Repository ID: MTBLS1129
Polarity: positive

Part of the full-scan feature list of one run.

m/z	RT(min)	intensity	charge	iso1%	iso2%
286.144	5.09	3.2e3	-	-	-
255.945	5.10	1.7e4	-	-	-
443.234	5.10	6.7e3	1	26	-
215.158	5.11	8.0e3	-	-	-
169.046	5.11	4.6e3	-	-	-
491.229	5.11	3.5e3	-	-	-
318.106	5.11	3.5e3	-	-	-
229.139	5.11	2.5e3	-	-	-
176.971	5.15	3.2e3	-	-	-
348.213	5.17	4.3e3	-	-	-
350.986	5.17	4.1e3	-	-	-
348.993	5.17	3.9e3	-	-	-
327.007	5.17	2.7e3	-	-	-
214.252	5.17	8.4e3	1	16	-
348.989	5.17	3.8e3	-	-	-
126.989	5.19	4.1e3	-	-	-
219.896	5.20	4.0e3	-	-	-
256.299	5.21	5.8e3	1	19	-
288.291	5.21	3.5e3	-	-	-
288.287	5.22	3.7e3	-	-	-
225.911	5.22	2.7e3	-	-	-
260.925	5.24	2.8e3	-	-	-
344.279	5.24	1.2e4	1	17	-
169.976	5.24	2.7e3	-	-	-
167.549	5.26	2.9e3	-	-	-
134.117	5.28	7.0e3	-	-	-
238.216	5.28	4.6e3	-	-	-
225.914	5.29	2.9e3	-	-	-
282.907	5.30	3.8e3	-	-	-
174.129	5.32	3.7e3	-	-	-
174.127	5.33	3.9e3	-	-	-
260.925	5.33	2.7e3	-	-	-
209.190	5.34	3.8e3	-	-	-
280.263	5.34	2.7e3	-	-	-
168.027	5.34	3.0e3	-	-	-
413.154	5.35	8.3e3	1	24	15
324.234	5.36	4.2e3	1	26	-
453.170	5.36	5.5e3	-	-	-
82.015	5.36	3.6e3	-	-	-
370.356	5.41	2.5e3	-	-	-
112.978	5.41	1.1e4	-	-	-
437.193	5.42	1.6e4	1	23	-
415.211	5.42	6.0e3	1	24	-
282.903	5.42	4.1e3	-	-	-
168.023	5.42	2.6e3	-	-	-
514.316	5.42	4.0e3	1	38	-
282.907	5.43	3.9e3	-	-	-
362.173	5.44	4.7e3	-	-	-
238.109	5.45	9.3e3	2	26	-
603.529	5.45	2.5e3	-	-	-
459.465	5.45	1.0e4	-	-	-
325.138	5.45	4.3e3	-	-	-
159.076	5.45	3.6e3	-	-	-
307.127	5.45	3.3e3	-	-	-
225.911	5.46	2.9e3	-	-	-
482.325	5.46	2.9e3	1	40	-
168.028	5.46	2.6e3	-	-	-
229.142	5.46	2.5e3	-	-	-
301.132	5.47	2.6e3	-	-	-
288.200	5.48	7.5e3	1	15	-
337.233	5.49	3.8e3	-	-	-
282.907	5.49	3.7e3	-	-	-
293.209	5.50	8.3e3	1	16	-
395.326	5.50	5.3e3	1	29	-
370.294	5.50	1.0e4	1	21	-
226.145	5.50	3.5e3	-	-	-
457.230	5.51	1.2e4	1	24	-
318.879	5.51	8.0e3	-	-	-
280.100	5.51	7.0e3	-	-	-
167.012	5.52	1.8e4	-	-	-
255.945	5.52	1.7e4	-	-	-
539.208	5.52	1.3e4	1	22	-
154.004	5.53	2.8e3	-	-	-
790.554	5.53	2.5e3	-	-	-
531.265	5.54	3.9e3	1	31	-
258.278	5.55	4.0e3	-	-	-
215.092	5.55	4.2e3	-	-	-
272.196	5.55	2.7e3	-	-	-
318.301	5.56	4.0e3	-	-	-
288.200	5.58	8.9e3	1	16	-
282.907	5.58	3.9e3	-	-	-
256.954	5.58	3.3e3	-	-	-
301.076	5.59	2.9e3	-	-	-
455.386	5.61	1.2e4	1	23	-
217.107	5.61	2.7e3	-	-	-
382.316	5.62	1.0e4	1	20	-
175.132	5.62	5.7e3	1	10	-
353.080	5.62	6.4e3	1	19	-
149.060	5.63	1.3e4	1	11	-
468.307	5.63	3.3e3	1	27	-
399.077	5.63	2.7e3	-	-	-
437.195	5.64	2.8e3	-	-	-
301.148	5.64	4.7e3	1	21	-
231.910	5.64	4.4e3	-	-	-
342.173	5.64	4.2e3	1	24	-
319.158	5.65	5.2e3	-	-	-
245.189	5.65	4.2e3	-	-	-
303.190	5.65	3.7e3	-	-	-
396.310	5.66	3.6e3	1	24	-
219.899	5.66	3.0e3	-	-	-
73.532	5.66	3.0e3	-	-	-
257.975	5.67	3.4e3	-	-	-
384.295	5.68	3.4e3	-	-	-
350.254	5.69	5.5e3	1	25	-
435.291	5.70	4.3e3	-	-	-
257.979	5.71	3.4e3	1	23	-
231.907	5.72	5.1e3	-	-	-
300.289	5.74	3.4e3	1	30	-
289.139	5.74	1.6e4	1	14	-
149.061	5.74	3.0e3	-	-	-
239.969	5.76	9.1e3	-	-	-
337.275	5.76	4.1e3	-	-	-
217.104	5.76	2.8e3	-	-	-
435.291	5.76	5.0e3	-	-	-
219.896	5.77	3.0e3	-	-	-
416.338	5.78	1.0e4	1	22	-
435.285	5.79	5.3e3	-	-	-
491.246	5.80	3.0e3	-	-	-
494.324	5.80	5.9e3	1	24	-
627.535	5.80	3.6e3	-	-	-
478.291	5.81	9.3e3	1	24	-
337.270	5.81	4.2e3	-	-	-
242.285	5.82	5.1e3	-	-	-
361.272	5.82	3.3e3	-	-	-
502.292	5.83	1.1e4	1	22	-
255.193	5.83	8.9e3	-	-	-
435.291	5.83	5.3e3	-	-	-
282.907	5.83	4.0e3	-	-	-
304.301	5.85	1.6e4	1	22	-
258.278	5.85	1.0e4	1	20	-
432.419	5.85	4.4e3	1	26	-
219.896	5.85	2.9e3	-	-	-
321.264	5.86	1.1e4	1	20	-
511.158	5.86	1.6e4	1	23	5
527.131	5.86	1.2e4	1	22	13
325.197	5.86	2.7e3	-	-	-
256.299	5.87	4.3e3	1	19	-
225.911	5.87	3.3e3	-	-	-
526.294	5.88	4.5e3	1	24	-
229.142	5.90	2.7e3	-	-	-
361.271	5.90	7.5e3	1	27	-
497.197	5.90	3.1e3	1	25	-
494.319	5.90	2.6e3	1	26	-
415.353	5.91	1.8e4	1	21	-
524.279	5.91	3.4e3	1	23	-
540.240	5.91	3.3e3	1	24	-
520.342	5.91	7.2e3	1	28	-
257.975	5.91	3.3e3	-	-	-
270.625	5.92	2.8e3	-	-	-
544.340	5.92	8.2e3	1	27	-
291.196	5.93	4.2e3	-	-	-
165.046	5.94	2.7e3	-	-	-
282.903	5.95	4.0e3	-	-	-
126.989	5.95	4.0e3	-	-	-
442.354	5.95	7.8e3	1	24	-
482.325	5.96	4.7e3	1	31	-
526.293	5.97	1.7e4	1	26	-
256.954	5.97	3.1e3	-	-	-
568.334	5.98	3.1e3	1	36	-
479.185	6.00	1.0e4	1	20	-
524.273	6.00	9.8e3	-	-	-
540.240	6.00	8.8e3	-	-	-
478.290	6.00	7.9e3	1	25	-
497.197	6.00	7.6e3	1	22	-
361.272	6.00	3.5e3	-	-	-
316.056	6.01	9.3e3	-	-	-
231.910	6.01	6.2e3	-	-	-
177.112	6.01	2.5e3	-	-	-
81.521	6.02	1.8e4	-	-	-
279.647	6.02	1.2e4	2	24	-
291.646	6.02	9.6e3	2	36	-
459.357	6.02	7.1e3	-	-	-
542.320	6.02	4.8e3	1	28	-
566.324	6.02	4.1e3	1	26	-
604.293	6.02	3.3e3	1	29	-
325.321	6.02	2.8e3	1	25	-
457.400	6.03	1.3e4	1	27	-
327.074	6.03	3.5e3	-	-	-
386.327	6.04	3.3e3	-	-	-
437.190	6.04	2.7e3	-	-	-
370.356	6.07	5.3e3	-	-	-
289.153	6.07	3.2e3	-	-	-
217.107	6.08	3.0e3	-	-	-
282.907	6.09	4.0e3	-	-	-
344.874	6.10	2.6e3	-	-	-
239.966	6.11	9.1e3	-	-	-
330.337	6.11	8.3e3	-	-	-
257.975	6.11	3.2e3	-	-	-
256.954	6.11	3.1e3	-	-	-
386.326	6.12	7.5e3	1	22	-
573.174	6.12	7.5e3	1	27	9
235.169	6.12	3.3e3	-	-	-
168.023	6.12	2.7e3	-	-	-
448.341	6.13	6.6e3	1	28	-
528.307	6.13	7.8e3	1	26	-
365.134	6.14	6.1e3	1	28	-
790.557	6.14	2.7e3	-	-	-
365.139	6.15	6.0e3	1	28	-
267.648	6.17	1.3e4	2	30	-
279.233	6.17	1.1e4	1	23	-
518.320	6.17	8.6e3	1	25	-
580.290	6.17	4.4e3	1	35	-
104.106	6.18	1.2e4	-	-	-
301.076	6.18	3.3e3	1	22	-
309.622	6.18	3.1e3	2	30	-
291.231	6.19	6.0e3	1	23	-
339.288	6.21	1.6e4	1	20	-
502.290	6.21	4.3e3	-	-	-
475.215	6.21	3.2e3	1	25	-
229.142	6.21	2.9e3	-	-	-
518.254	6.22	4.0e3	1	22	-
259.631	6.22	4.7e3	2	27	-
229.139	6.22	2.6e3	-	-	-
425.343	6.22	2.6e3	-	-	-
758.567	6.23	2.9e3	-	-	-
332.333	6.25	5.1e3	1	26	-
796.540	6.25	1.1e4	1	40	12
217.107	6.25	3.7e3	-	-	-
167.549	6.25	2.6e3	-	-	-
332.328	6.26	4.8e3	-	-	-
239.969	6.26	7.9e3	-	-	-
546.358	6.26	5.3e3	1	30	-
61.008	6.26	5.2e3	-	-	-
257.975	6.26	2.8e3	-	-	-
229.142	6.26	2.7e3	-	-	-
757.468	6.27	9.2e3	1	35	-
316.231	6.27	4.7e3	-	-	-
291.251	6.28	1.5e4	1	16	-
401.288	6.28	4.8e3	1	21	-
297.260	6.28	2.7e3	-	-	-
231.907	6.28	4.2e3	-	-	-
329.210	6.28	3.5e3	-	-	-
691.461	6.28	3.2e3	-	-	-
729.419	6.28	2.9e3	1	39	18
396.333	6.28	2.7e3	-	-	-
436.283	6.29	3.3e3	-	-	-
476.278	6.29	3.2e3	1	32	-
352.304	6.29	2.8e3	-	-	-
647.435	6.31	6.6e3	-	-	-
685.392	6.31	5.0e3	1	31	15
664.725	6.31	5.0e3	-	-	-
530.322	6.31	3.4e3	1	35	-
276.654	6.31	1.8e4	-	-	-
597.282	6.31	1.3e4	1	27	-
280.170	6.31	3.8e3	-	-	-
318.119	6.31	3.3e3	-	-	-
602.273	6.31	3.1e3	-	-	-
665.257	6.31	2.8e3	1	36	-
496.742	6.32	1.6e4	-	-	-
515.314	6.32	1.4e4	2	57	-
478.328	6.32	1.1e4	1	23	-
534.295	6.32	8.9e3	1	26	-
459.249	6.32	7.4e3	1	25	-
301.633	6.32	7.1e3	2	41	-
564.316	6.32	6.6e3	1	36	19
603.291	6.32	4.4e3	-	-	-
318.621	6.32	4.2e3	-	-	-
289.177	6.32	4.0e3	2	52	-
648.459	6.32	3.0e3	-	-	-
526.302	6.32	2.9e3	1	28	70
502.349	6.32	2.8e3	-	-	-
321.182	6.32	2.6e3	2	40	-
496.859	6.32	2.5e3	-	-	-
620.690	6.32	1.3e4	-	-	-
603.409	6.32	9.8e3	-	-	-
641.366	6.32	7.1e3	1	30	13
177.958	6.32	2.8e3	-	-	-
277.154	6.33	5.3e3	-	-	-
559.383	6.34	1.6e4	-	-	-
604.434	6.34	4.4e3	1	27	-
184.986	6.34	4.1e3	-	-	-
299.169	6.34	3.8e3	2	32	-
280.657	6.34	2.6e3	-	-	-
522.355	6.35	1.1e4	1	29	-
560.406	6.35	5.6e3	-	-	-
532.620	6.35	1.4e4	-	-	-
553.312	6.35	9.2e3	1	27	11
229.139	6.36	2.5e3	-	-	-
437.205	6.36	4.7e3	-	-	-
399.249	6.37	1.4e4	-	-	-
488.583	6.37	6.5e3	-	-	-
509.287	6.37	7.8e3	1	25	-
465.260	6.37	5.8e3	-	-	-
472.358	6.38	1.0e4	1	25	-
271.154	6.38	8.1e3	1	21	-
315.180	6.38	3.8e3	-	-	-
257.975	6.38	2.7e3	1	24	-
473.369	6.38	2.5e3	-	-	-
377.210	6.38	3.9e3	-	-	-
227.127	6.38	2.8e3	-	-	-
428.332	6.39	8.3e3	1	24	-
356.279	6.39	5.6e3	1	19	-
405.469	6.39	4.8e3	-	-	-
435.305	6.40	5.8e3	2	53	-
530.322	6.40	6.0e3	1	32	-
239.969	6.41	7.6e3	-	-	-
282.903	6.42	3.7e3	-	-	-
316.230	6.43	6.0e3	-	-	-
256.954	6.43	2.6e3	-	-	-
217.107	6.43	3.9e3	-	-	-
239.966	6.45	8.1e3	-	-	-
502.290	6.45	3.8e3	-	-	-
470.383	6.45	5.2e3	-	-	-
259.631	6.45	3.5e3	-	-	-
518.254	6.45	3.0e3	1	27	-
475.214	6.45	2.9e3	-	-	-
284.330	6.47	7.2e3	-	-	-
475.412	6.47	3.5e3	1	30	-
606.307	6.47	6.1e3	1	28	-
322.631	6.47	3.1e3	2	38	-
125.086	6.47	3.1e3	-	-	-
544.337	6.48	1.2e4	1	25	-
238.627	6.48	6.8e3	-	-	-
476.243	6.48	5.6e3	1	25	-
482.361	6.48	1.3e4	1	22	-
460.277	6.48	8.1e3	-	-	-
524.298	6.48	6.0e3	-	-	-
433.196	6.48	3.6e3	1	23	-
504.344	6.48	3.3e3	-	-	-
260.661	6.48	2.6e3	-	-	-
260.658	6.49	3.0e3	-	-	-
426.567	6.50	1.5e4	-	-	-
448.340	6.50	4.6e3	-	-	-
282.903	6.50	3.2e3	-	-	-
552.305	6.50	2.6e3	-	-	-
284.640	6.50	2.5e3	-	-	-
259.648	6.50	4.2e3	2	37	-
88.954	6.51	1.5e4	-	-	-
332.335	6.51	9.8e3	-	-	-
318.879	6.51	9.0e3	-	-	-
101.951	6.51	7.6e3	-	-	-
231.910	6.51	6.5e3	-	-	-
280.099	6.51	6.1e3	-	-	-
151.035	6.51	5.9e3	-	-	-
100.112	6.51	3.8e3	-	-	-
118.065	6.52	1.3e4	-	-	-
572.371	6.53	3.9e3	1	41	-
169.048	6.53	3.0e3	-	-	-
300.991	6.53	6.9e3	1	18	16
363.319	6.53	4.2e3	1	29	-
273.914	6.53	2.9e3	-	-	-
256.954	6.53	2.6e3	-	-	-
82.015	6.54	2.8e3	-	-	-
280.657	6.55	5.2e3	-	-	-
301.140	6.55	6.7e3	-	-	-
259.153	6.55	2.6e3	-	-	-
399.175	6.56	5.5e3	-	-	-
508.303	6.56	4.3e3	-	-	-
261.130	6.56	2.6e3	-	-	-
411.094	6.56	1.8e4	1	29	20
367.284	6.56	3.3e3	1	18	-
82.019	6.57	2.7e3	-	-	-
524.363	6.57	2.6e3	2	43	-
413.272	6.58	2.5e3	-	-	-
282.907	6.58	3.6e3	-	-	-
510.355	6.59	5.6e3	1	24	-
239.966	6.59	7.1e3	-	-	-
282.903	6.61	3.6e3	-	-	-
342.336	6.61	3.2e3	-	-	-
231.907	6.61	3.2e3	-	-	-
229.139	6.61	3.0e3	-	-	-
452.372	6.61	1.3e4	1	26	6
169.046	6.62	3.2e3	-	-	-
824.535	6.62	2.8e3	1	41	-
427.305	6.62	4.3e3	-	-	-
326.379	6.62	3.7e3	1	25	-
658.476	6.62	2.7e3	-	-	-
82.015	6.62	2.6e3	-	-	-
486.289	6.62	2.6e3	-	-	-
251.636	6.63	2.7e3	-	-	-
508.378	6.63	7.0e3	1	26	-
251.632	6.63	2.9e3	-	-	-
780.510	6.64	5.1e3	1	36	-
614.446	6.64	3.2e3	-	-	-
548.372	6.65	2.6e3	1	27	-
414.358	6.65	7.5e3	1	24	9
854.581	6.66	3.4e3	1	51	-
570.421	6.66	2.8e3	1	27	-
358.367	6.66	5.4e3	1	22	17
736.481	6.67	7.6e3	1	31	-
810.560	6.67	6.8e3	1	41	19
297.240	6.67	4.9e3	-	-	-
341.265	6.67	3.1e3	-	-	-
510.354	6.68	1.2e4	1	24	-
430.388	6.68	3.4e3	1	31	-
261.130	6.68	2.9e3	-	-	-
343.286	6.68	2.5e3	-	-	-
368.352	6.69	1.2e4	-	-	-
766.527	6.69	1.0e4	1	41	-
282.907	6.69	3.5e3	-	-	-
692.457	6.70	6.7e3	1	31	-
217.104	6.70	5.0e3	-	-	-
415.303	6.70	2.7e3	-	-	-
722.504	6.70	1.7e4	1	37	12
311.277	6.70	2.6e3	-	-	-
151.096	6.71	5.8e3	-	-	-
343.224	6.71	5.3e3	-	-	-
394.350	6.71	4.0e3	1	22	-
727.456	6.71	2.5e3	1	47	-
350.325	6.72	1.0e4	1	19	-
